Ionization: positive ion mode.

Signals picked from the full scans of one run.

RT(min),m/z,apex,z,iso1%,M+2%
0.93,193.067,5.7e1,-,-,-
0.93,1570.513,2.6e1,-,-,-
0.93,189.043,2.3e1,-,-,-
0.93,106.053,1.9e1,-,-,-
0.93,143.039,1.2e1,-,-,-
0.94,115.043,4.5e1,-,-,-
0.94,448.173,4.3e1,-,-,-
0.94,1080.284,3.6e1,-,-,-
0.94,1189.410,3.5e1,-,-,-
0.95,307.107,5.4e1,-,-,-
0.95,1578.487,4.5e1,-,-,-
0.95,253.073,4.2e1,-,-,-
0.95,432.186,3.9e1,-,-,-
0.95,690.200,3.7e1,-,-,-
0.95,133.061,2.7e1,-,-,-
0.96,1749.570,5.7e1,-,-,-
0.96,1032.319,5.5e1,-,-,-
0.96,696.231,5.1e1,-,-,-
0.96,1054.828,4.9e1,-,-,-
0.96,360.155,4.6e1,-,-,-
0.96,1579.011,4.3e1,-,-,-
0.96,1751.056,2.6e1,-,-,-
0.96,525.665,2.5e1,-,-,-
0.96,1422.419,2.1e1,-,-,-
0.96,884.774,2.0e1,-,-,-
0.97,1543.350,2.6e1,-,-,-
0.98,776.128,4.4e1,-,-,-
0.98,134.046,4.2e1,-,-,-
0.98,799.145,3.1e1,-,-,-
0.98,1544.384,2.0e1,-,-,-
0.99,838.143,2.1e1,-,-,-
0.99,120.069,1.5e1,-,-,-
1.00,397.039,3.2e1,-,-,-
1.00,247.047,3.2e1,-,-,-
1.00,1239.200,1.7e1,-,-,-
1.01,433.021,3.3e1,-,-,-
1.01,102.054,2.1e1,-,-,-
1.01,875.084,1.6e1,-,-,-
1.01,519.015,1.4e1,-,-,-
1.01,531.066,4.9e1,-,-,-
1.01,369.907,7.0e0,-,-,-
1.03,495.017,4.8e1,-,-,-
1.06,115.039,2.0e1,-,-,-
1.07,275.996,4.4e1,-,-,-
1.07,116.038,1.1e1,-,-,-
1.07,185.014,2.3e1,-,-,-
1.07,229.977,1.8e1,-,-,-
1.07,291.030,1.4e1,-,-,-
1.07,128.951,9.1e0,-,-,-
1.08,230.996,1.4e1,-,-,-
1.10,143.032,1.2e1,-,-,-
1.10,143.957,9.1e0,-,-,-
1.11,205.954,3.1e1,-,-,-
1.11,247.046,2.8e1,-,-,-
1.11,157.011,2.5e1,-,-,-
1.12,157.018,2.6e1,-,-,-
1.12,231.976,1.8e1,-,-,-
1.12,530.066,1.3e1,-,-,-
1.12,143.950,9.1e0,-,-,-
1.12,139.040,2.4e1,-,-,-
1.13,368.010,2.3e1,-,-,-
1.13,133.060,1.2e1,-,-,-
1.13,286.932,1.1e1,-,-,-
1.14,363.009,3.1e1,-,-,-
1.15,324.019,1.3e1,-,-,-
1.16,134.043,1.4e1,-,-,-
1.16,460.196,1.0e1,-,-,-
1.17,396.037,3.9e1,-,-,-
1.17,325.046,2.9e1,-,-,-
1.18,141.959,4.6e1,-,-,-
1.18,145.056,1.5e1,-,-,-
1.18,466.004,7.1e0,-,-,-
1.19,102.094,1.6e1,-,-,-
1.19,114.974,8.4e0,-,-,-
1.20,490.182,1.3e1,-,-,-
1.20,142.969,7.1e0,-,-,-
1.21,338.099,8.1e0,-,-,-
1.21,205.962,7.1e0,-,-,-
1.23,275.998,5.5e1,-,-,-
1.23,277.113,2.4e1,-,-,-
1.23,147.074,2.1e1,-,-,-
1.23,109.030,1.0e1,-,-,-
1.23,264.027,9.1e0,-,-,-
1.25,306.010,1.6e1,-,-,-
1.26,152.059,4.9e1,-,-,-
1.27,460.216,2.9e1,-,-,-
1.27,543.089,2.6e1,-,-,-
1.27,158.965,2.4e1,-,-,-
1.28,145.970,1.7e1,-,-,-
1.29,259.963,1.7e1,-,-,-
1.29,360.159,7.1e0,-,-,-
1.29,189.042,2.0e1,-,-,-
1.29,102.095,1.7e1,-,-,-
1.29,111.030,8.1e0,-,-,-
1.30,364.071,5.6e1,-,-,-
1.30,219.104,5.1e1,-,-,-
1.30,136.062,4.7e1,-,-,-
1.31,433.015,9.1e0,-,-,-
1.32,102.052,7.1e0,-,-,-
1.33,141.963,5.7e1,1,11,20
1.34,130.966,2.2e1,-,-,-
1.34,117.936,1.3e1,-,-,-
1.34,242.990,4.8e1,-,-,-
1.34,104.109,2.3e1,-,-,-
1.34,157.014,2.2e1,-,-,-
1.36,465.978,1.0e1,-,-,-
1.37,141.026,1.1e1,-,-,-
1.39,158.962,3.3e1,-,-,-
1.39,128.955,2.5e1,-,-,-
1.40,273.944,1.0e1,-,-,-
1.40,246.991,9.1e0,-,-,-
1.40,467.978,8.1e0,-,-,-
1.40,383.087,1.1e1,-,-,-
1.40,111.028,8.1e0,-,-,-
1.41,269.974,1.4e1,-,-,-
1.42,104.057,3.0e1,-,-,-
1.42,102.062,8.1e0,-,-,-
1.43,143.954,1.1e1,-,-,-
1.45,115.041,1.8e1,-,-,-
1.45,304.963,7.1e0,-,-,-
1.45,320.154,1.0e1,-,-,-
1.45,134.048,9.1e0,-,-,-
1.46,381.080,3.9e1,-,-,-
1.46,308.093,2.8e1,-,-,-
1.46,170.020,2.6e1,-,-,-
1.46,189.043,1.8e1,-,-,-
1.46,224.096,7.8e0,-,-,-
1.47,125.025,5.4e1,-,-,-
1.47,227.023,4.5e1,-,-,-
1.47,452.995,2.3e1,-,-,-
1.47,123.006,2.0e1,-,-,-
1.47,244.995,2.0e1,-,-,-
1.47,137.049,8.1e0,-,-,-
1.48,405.992,5.8e1,-,-,-
1.48,141.017,5.6e1,-,-,-
1.48,453.001,1.9e1,-,-,-
1.48,643.175,1.3e1,-,-,-
1.48,448.971,7.9e0,-,-,-
1.49,263.967,3.0e1,-,-,-
1.49,589.074,1.7e1,-,-,-
1.50,157.017,5.0e1,-,-,-
1.50,201.959,3.5e1,-,-,-
1.50,147.031,3.4e1,-,-,-
1.50,229.157,3.0e1,-,-,-
1.50,514.140,1.0e1,-,-,-
1.51,335.944,2.0e1,-,-,-
1.51,322.594,2.0e1,-,-,-
1.51,113.962,2.6e1,-,-,-
1.51,117.934,8.1e0,-,-,-
1.53,113.967,4.1e1,-,-,-
1.54,145.960,8.1e0,-,-,-
1.54,166.072,8.1e0,-,-,-
1.55,153.040,1.4e1,-,-,-
1.56,169.016,1.0e1,-,-,-
1.56,128.955,2.8e1,-,-,-
1.59,385.102,1.3e1,-,-,-
1.59,127.039,8.1e0,-,-,-
1.60,130.968,3.5e1,-,-,-
1.60,128.950,2.7e1,-,-,-
1.61,130.972,2.7e1,-,-,-
1.61,189.042,9.1e0,-,-,-
1.62,228.970,3.8e1,-,-,-
1.62,102.096,1.2e1,-,-,-
1.62,143.962,1.8e1,-,-,-
1.63,182.087,1.6e1,-,-,-
1.64,121.064,1.5e1,-,-,-
1.64,281.052,7.1e0,-,-,-
1.65,514.134,2.1e1,-,-,-
1.65,117.939,2.1e1,-,-,-
1.67,124.054,1.4e1,-,-,-
1.68,145.933,1.6e1,-,-,-
1.69,121.068,1.6e1,-,-,-
1.69,186.955,1.4e1,-,-,-
1.71,124.049,1.6e1,-,-,-
1.72,113.968,3.0e1,-,-,-
1.73,127.042,8.1e0,-,-,-
1.77,155.003,1.0e1,-,-,-
1.78,128.956,2.9e1,-,-,-
1.78,159.967,8.1e0,-,-,-
1.78,118.943,9.1e0,-,-,-
1.78,331.064,7.2e0,-,-,-
1.78,643.210,7.1e0,-,-,-
1.80,330.069,2.1e1,-,-,-
1.80,117.939,1.8e1,-,-,-
1.80,155.003,1.0e1,-,-,-
1.80,381.073,1.0e1,-,-,-
1.81,189.045,9.1e0,-,-,-
1.81,139.965,8.1e0,-,-,-
1.83,158.964,4.7e1,-,-,-
1.84,145.935,1.5e1,-,-,-
1.84,114.973,1.3e1,-,-,-
1.84,111.025,7.3e0,-,-,-
1.85,186.955,1.8e1,-,-,-
1.85,158.007,1.0e1,-,-,-
1.86,147.043,3.8e1,-,-,-
1.87,123.047,5.7e1,-,-,-
1.87,229.157,3.6e1,-,-,-
1.87,666.080,3.0e1,-,-,-
1.87,119.050,2.8e1,-,-,-
1.87,667.086,2.1e1,-,-,-
1.87,102.093,1.8e1,-,-,-
1.88,189.959,3.9e1,-,-,-
1.88,290.975,3.3e1,-,-,-
1.88,213.984,2.9e1,-,-,-
1.88,269.162,2.1e1,-,-,-
1.88,217.955,2.1e1,-,-,-
1.88,356.075,1.6e1,-,-,-
1.88,361.006,1.6e1,-,-,-
1.88,261.051,1.4e1,-,-,-
1.89,298.569,3.6e1,-,-,-
1.92,322.084,1.5e1,-,-,-
1.93,169.017,3.6e1,-,-,-
1.94,102.089,1.9e1,-,-,-
1.95,241.159,2.7e1,-,-,-
1.96,262.037,1.0e1,-,-,-
1.98,128.954,3.2e1,-,-,-
1.99,229.154,2.5e1,-,-,-
2.00,130.971,2.9e1,-,-,-
2.00,186.958,1.7e1,-,-,-
2.01,111.024,1.7e1,-,-,-
2.02,102.094,2.1e1,-,-,-
2.03,145.938,1.4e1,-,-,-
2.03,116.069,1.3e1,-,-,-
2.07,158.963,5.8e1,-,-,-
2.07,155.007,1.4e1,-,-,-
2.08,158.004,1.4e1,-,-,-
2.11,346.119,5.9e1,-,-,-
2.11,171.033,1.1e1,-,-,-
2.11,182.978,9.1e0,-,-,-
2.12,152.053,7.0e0,-,-,-
2.13,139.024,9.1e0,-,-,-
2.13,143.967,7.8e0,-,-,-
2.14,114.968,1.1e1,-,-,-
2.15,111.974,1.4e1,-,-,-
2.15,130.010,8.1e0,-,-,-
2.15,381.085,7.1e0,-,-,-
2.16,157.997,1.2e1,-,-,-
2.16,241.160,1.1e1,-,-,-
2.16,123.051,9.1e0,-,-,-
2.18,159.962,9.6e0,-,-,-
2.18,145.051,9.6e0,-,-,-
2.20,130.968,4.3e1,-,-,-
2.20,568.148,2.0e1,-,-,-
2.20,259.073,9.1e0,-,-,-
2.21,114.973,1.2e1,-,-,-
2.21,275.884,7.1e0,-,-,-
2.24,102.091,1.7e1,-,-,-
2.29,156.963,8.1e0,-,-,-
2.35,143.956,9.7e0,-,-,-
2.35,100.509,7.1e0,-,-,-
2.37,258.885,8.1e0,-,-,-
2.38,271.085,1.3e1,-,-,-
2.38,158.005,1.2e1,-,-,-
2.38,141.961,6.2e1,-,-,-
2.39,130.970,4.6e1,-,-,-
2.41,155.004,1.6e1,-,-,-
2.41,145.932,1.4e1,-,-,-
2.42,117.937,1.0e1,-,-,-
2.43,141.962,6.2e1,-,-,-
2.44,102.095,2.2e1,-,-,-
2.47,115.967,1.0e1,-,-,-
2.49,102.088,1.3e1,-,-,-
2.52,114.974,1.6e1,-,-,-
2.54,186.960,2.6e1,-,-,-
2.55,149.058,1.4e1,-,-,-
2.55,159.968,1.0e1,-,-,-
2.55,121.087,5.3e1,-,-,-
2.55,145.932,1.1e1,-,-,-
2.55,107.052,8.1e0,-,-,-
2.56,158.010,1.5e1,-,-,-
2.57,128.954,5.5e1,-,-,-
2.58,111.992,7.9e0,-,-,-
2.59,137.061,1.7e1,-,-,-
2.59,179.080,9.4e0,-,-,-
2.59,156.975,7.1e0,-,-,-
2.60,344.086,1.7e1,-,-,-
2.60,159.964,1.3e1,-,-,-
2.61,206.053,1.6e1,-,-,-
2.66,195.126,1.3e1,-,-,-
2.66,384.014,7.2e0,-,-,-
2.66,281.155,3.5e1,-,-,-
2.66,102.015,8.1e0,-,-,-
2.67,100.510,1.0e1,-,-,-
2.70,142.964,7.6e0,-,-,-
2.71,404.157,3.5e1,-,-,-
2.71,308.095,2.6e1,-,-,-
2.71,111.019,2.0e1,-,-,-
2.71,202.107,9.1e0,-,-,-
2.72,155.009,1.7e1,-,-,-
2.72,182.970,1.3e1,-,-,-
2.76,128.955,4.2e1,-,-,-
2.77,114.976,1.7e1,-,-,-
2.77,143.958,9.1e0,-,-,-
2.77,308.089,2.4e1,-,-,-
2.78,130.968,4.7e1,-,-,-
2.78,159.968,9.1e0,-,-,-
2.79,141.960,5.4e1,-,-,-
2.79,156.968,7.1e0,-,-,-
2.81,111.984,1.2e1,-,-,-
2.81,202.954,7.1e0,-,-,-
2.82,112.020,7.3e0,-,-,-
2.83,158.006,1.7e1,-,-,-
2.84,182.974,1.0e1,-,-,-
2.85,203.139,3.7e1,-,-,-
2.87,110.015,8.1e0,-,-,-
2.88,102.095,1.9e1,-,-,-
2.88,155.003,1.4e1,-,-,-
2.88,114.973,1.4e1,-,-,-
2.89,128.954,4.3e1,-,-,-
2.89,117.938,9.1e0,-,-,-
2.92,171.993,8.0e0,-,-,-
2.93,111.987,9.2e0,-,-,-
2.94,130.009,8.1e0,-,-,-
2.96,115.972,1.2e1,-,-,-
2.97,100.509,8.1e0,-,-,-
2.97,185.990,7.1e0,-,-,-
2.99,158.003,9.1e0,-,-,-
3.00,102.016,7.1e0,-,-,-
3.01,114.971,1.2e1,-,-,-
3.04,114.977,1.0e1,-,-,-
3.07,502.143,1.3e1,-,-,-
3.09,231.170,2.2e1,-,-,-
3.10,186.961,2.8e1,-,-,-
3.10,117.934,7.1e0,-,-,-
3.12,130.970,4.6e1,-,-,-
3.13,100.510,1.1e1,-,-,-
3.15,111.021,2.8e1,-,-,-
3.15,332.183,8.1e0,-,-,-
3.18,113.967,5.5e1,-,-,-
3.20,192.071,1.8e1,-,-,-
3.20,117.939,8.7e0,-,-,-
3.22,115.964,1.6e1,-,-,-
3.23,113.965,5.6e1,-,-,-
3.23,110.016,9.1e0,-,-,-
3.23,143.959,8.1e0,-,-,-
3.24,307.172,4.2e1,-,-,-
3.24,117.935,1.2e1,-,-,-
3.24,102.011,7.1e0,-,-,-
3.25,237.129,1.9e1,-,-,-
3.25,112.017,1.0e1,-,-,-
3.25,159.967,1.0e1,-,-,-
3.28,128.953,4.7e1,-,-,-
3.28,186.961,3.5e1,-,-,-
3.28,111.021,2.5e1,-,-,-
3.30,169.977,8.1e0,-,-,-
3.30,159.973,8.1e0,-,-,-
3.31,359.235,3.1e1,-,-,-
3.31,145.932,1.6e1,-,-,-
3.31,102.019,7.4e0,-,-,-
3.33,110.021,8.1e0,-,-,-
3.37,141.961,6.0e1,-,-,-
3.37,112.965,1.4e1,-,-,-
3.37,130.010,8.1e0,-,-,-
3.37,139.024,7.1e0,-,-,-
3.38,159.964,7.1e0,-,-,-
3.40,145.937,1.1e1,-,-,-
3.40,115.964,9.7e0,-,-,-
3.43,147.047,4.0e1,-,-,-
3.44,102.093,1.7e1,-,-,-
3.44,110.017,1.0e1,-,-,-
3.47,201.015,8.1e0,-,-,-
3.51,145.932,1.4e1,-,-,-
3.52,611.170,2.9e1,-,-,-
3.52,111.984,1.7e1,-,-,-
3.55,112.018,1.2e1,-,-,-
3.55,171.992,9.1e0,-,-,-
3.56,457.118,1.2e1,-,-,-
3.57,102.091,1.8e1,-,-,-
3.61,563.147,3.8e1,-,-,-
3.61,186.959,3.1e1,-,-,-
3.61,635.090,1.7e1,-,-,-
3.61,607.609,1.4e1,-,-,-
3.61,680.093,1.3e1,-,-,-
3.63,143.958,1.2e1,-,-,-
3.64,128.954,4.6e1,-,-,-
3.64,437.176,1.2e1,-,-,-
3.66,111.020,2.8e1,-,-,-
3.69,112.020,1.2e1,-,-,-
3.69,102.017,9.1e0,-,-,-
3.69,221.080,7.1e0,-,-,-
3.70,147.048,1.9e1,-,-,-
3.70,110.018,1.1e1,-,-,-
3.72,582.175,1.0e1,-,-,-
3.73,114.973,1.2e1,-,-,-
3.74,139.967,8.1e0,-,-,-
3.75,115.963,1.1e1,-,-,-
3.76,111.988,1.3e1,-,-,-
3.76,100.511,9.1e0,-,-,-
3.77,406.171,3.6e1,-,-,-
3.78,156.967,9.1e0,-,-,-
3.79,158.004,1.9e1,-,-,-
3.80,680.084,4.8e1,-,-,-
3.80,603.132,4.5e1,-,-,-
3.80,634.573,2.2e1,-,-,-
3.80,358.558,1.0e1,-,-,-
3.80,743.206,9.1e0,-,-,-
3.81,1214.214,5.7e1,1,103,-
3.81,607.610,5.0e1,2,108,-
3.81,1162.327,4.7e1,-,-,-
3.81,318.544,1.3e1,-,-,-
